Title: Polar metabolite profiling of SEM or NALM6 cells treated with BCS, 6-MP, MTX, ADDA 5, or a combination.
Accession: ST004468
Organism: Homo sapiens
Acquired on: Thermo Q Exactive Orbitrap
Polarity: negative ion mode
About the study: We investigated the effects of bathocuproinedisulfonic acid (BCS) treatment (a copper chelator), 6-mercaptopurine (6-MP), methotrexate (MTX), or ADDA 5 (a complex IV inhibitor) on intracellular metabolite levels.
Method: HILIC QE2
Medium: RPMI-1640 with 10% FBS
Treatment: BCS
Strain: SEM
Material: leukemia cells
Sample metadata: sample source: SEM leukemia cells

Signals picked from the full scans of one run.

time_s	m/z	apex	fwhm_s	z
282	275.013	1.7e6	9	-
282	78.906	1.3e6	6	-
282	310.986	1.0e6	7	-
284	233.978	2.1e6	3	-
284	88.106	1.5e6	6	-
285	246.969	1.7e6	6	-
286	257.951	1.3e6	4	-
287	197.007	2.1e6	7	-
288	307.127	2.1e6	20	-
288	286.971	1.9e6	4	-
288	154.048	1.5e6	7	-
288	302.015	1.0e6	7	-
289	147.016	2.1e6	10	-
289	257.934	1.6e6	17	-
289	259.872	1.5e6	46	-
289	126.987	1.5e6	6	-
291	321.985	8.0e5	7	-
291	242.005	1.8e6	12	-
291	153.990	1.8e6	9	-
291	395.022	1.4e6	4	-
292	289.983	1.3e6	16	-
292	259.963	1.1e6	17	-
294	228.009	2.0e6	16	-
294	78.906	1.2e6	7	-
295	227.011	1.5e6	5	-
295	257.939	1.9e6	5	-
295	259.965	1.5e6	10	-
296	394.916	1.8e6	13	-
297	307.009	2.1e6	9	-
297	174.100	2.1e6	6	-
297	307.133	1.6e6	6	-
297	230.078	9.0e5	4	-
298	396.174	7.0e5	10	-
298	230.996	1.9e6	30	-
298	395.758	1.4e6	16	-
299	260.092	1.5e6	29	-
300	139.030	1.5e6	6	-
301	257.936	2.1e6	4	-
301	275.013	1.5e6	7	-
302	352.981	1.7e6	6	-
